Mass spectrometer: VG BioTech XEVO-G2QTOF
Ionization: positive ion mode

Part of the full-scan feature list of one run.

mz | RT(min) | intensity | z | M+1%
127.038 | 5.69 | 6.2e2 | - | -
1073.511 | 5.69 | 4.7e2 | - | -
365.145 | 5.70 | 6.9e2 | 1 | 25
548.322 | 5.70 | 6.1e2 | - | -
1006.515 | 5.70 | 6.0e2 | - | -
1170.481 | 5.70 | 5.0e2 | - | -
703.317 | 5.70 | 3.7e2 | - | -
524.257 | 5.71 | 5.6e2 | - | -
1005.541 | 5.71 | 4.1e2 | - | -
551.222 | 5.71 | 3.8e2 | - | -
1005.509 | 5.71 | 8.4e2 | - | -
536.238 | 5.71 | 4.4e2 | - | -
535.254 | 5.71 | 3.9e2 | - | -
1071.524 | 5.71 | 5.2e2 | - | -
989.530 | 5.71 | 3.9e2 | - | -
525.270 | 5.71 | 1.0e3 | - | -
1071.475 | 5.71 | 5.4e2 | - | -
708.386 | 5.71 | 4.6e2 | - | -
1090.515 | 5.71 | 8.4e2 | 1 | 37
486.257 | 5.71 | 7.6e2 | - | -
487.267 | 5.71 | 7.0e2 | 1 | 23
708.369 | 5.72 | 8.4e2 | - | -
1351.621 | 5.72 | 6.8e2 | - | -
1091.498 | 5.72 | 4.5e2 | - | -
470.248 | 5.72 | 5.8e2 | - | -
253.194 | 5.72 | 3.7e2 | - | -
602.275 | 5.74 | 5.9e2 | 1 | 40
768.419 | 5.74 | 4.3e2 | - | -
424.288 | 5.74 | 8.4e2 | - | -
784.419 | 5.74 | 6.0e2 | 1 | 67
768.382 | 5.75 | 6.0e2 | - | -
689.368 | 5.75 | 4.8e2 | - | -
1171.487 | 5.75 | 9.1e2 | - | -
602.261 | 5.76 | 6.6e2 | - | -
471.270 | 5.76 | 4.5e2 | - | -
1352.618 | 5.76 | 4.4e2 | - | -
171.097 | 5.76 | 5.5e2 | - | -
590.284 | 5.76 | 5.0e2 | - | -
533.195 | 5.76 | 4.8e2 | - | -
1133.426 | 5.76 | 7.5e2 | - | -
602.268 | 5.76 | 7.2e2 | 1 | 34
1351.626 | 5.76 | 5.7e2 | - | -
551.218 | 5.77 | 7.7e2 | - | -
171.104 | 5.77 | 6.6e2 | - | -
612.292 | 5.77 | 3.9e2 | - | -
382.142 | 5.77 | 5.6e2 | - | -
999.460 | 5.77 | 4.8e2 | - | -
991.553 | 5.77 | 4.3e2 | - | -
623.201 | 5.77 | 7.1e2 | 1 | 21
1055.519 | 5.77 | 4.2e2 | - | -
1036.501 | 5.77 | 9.6e2 | - | -
265.158 | 5.77 | 6.5e2 | - | -
612.287 | 5.77 | 5.5e2 | - | -
1038.472 | 5.78 | 4.2e2 | - | -
973.554 | 5.78 | 7.5e2 | - | -
736.315 | 5.78 | 7.0e2 | - | -
937.492 | 5.78 | 4.6e2 | - | -
284.169 | 5.78 | 4.0e2 | - | -
1160.459 | 5.78 | 4.0e2 | - | -
1351.599 | 5.78 | 3.7e2 | - | -
1098.429 | 5.78 | 9.0e2 | - | -
602.278 | 5.78 | 5.0e2 | - | -
1412.610 | 5.78 | 4.6e2 | - | -
1173.421 | 5.78 | 3.8e2 | - | -
937.522 | 5.79 | 6.7e2 | 1 | 82
171.092 | 5.79 | 9.1e2 | - | -
514.204 | 5.79 | 5.0e2 | - | -
991.567 | 5.79 | 4.1e2 | - | -
612.277 | 5.79 | 3.8e2 | - | -
416.234 | 5.79 | 9.0e2 | - | -
1000.443 | 5.79 | 4.4e2 | - | -
999.456 | 5.79 | 9.5e2 | - | -
382.139 | 5.79 | 9.4e2 | - | -
630.295 | 5.79 | 6.9e2 | 1 | 30
397.214 | 5.79 | 5.4e2 | - | -
1038.486 | 5.79 | 4.9e2 | - | -
1453.604 | 5.79 | 4.4e2 | - | -
1099.406 | 5.79 | 3.7e2 | - | -
1074.506 | 5.80 | 1.1e3 | - | -
1116.438 | 5.80 | 8.7e2 | - | -
471.266 | 5.80 | 8.3e2 | - | -
919.481 | 5.80 | 6.2e2 | - | -
1453.075 | 5.80 | 4.9e2 | 1 | 62
736.327 | 5.80 | 5.6e2 | - | -
363.125 | 5.80 | 4.2e2 | - | -
124.083 | 5.80 | 7.8e2 | - | -
1404.610 | 5.80 | 4.7e2 | - | -
1117.453 | 5.80 | 4.2e2 | - | -
109.065 | 5.80 | 4.5e2 | - | -
551.211 | 5.81 | 9.2e2 | - | -
974.547 | 5.81 | 8.2e2 | - | -
1170.971 | 5.81 | 5.2e2 | - | -
379.121 | 5.81 | 3.8e2 | - | -
1136.451 | 5.81 | 6.9e2 | - | -
1160.960 | 5.81 | 6.2e2 | 1 | 54
1414.101 | 5.81 | 5.7e2 | - | -
1462.081 | 5.81 | 5.3e2 | 2 | 118
284.173 | 5.81 | 4.5e2 | - | -
514.198 | 5.81 | 4.5e2 | - | -
471.273 | 5.81 | 6.0e2 | - | -
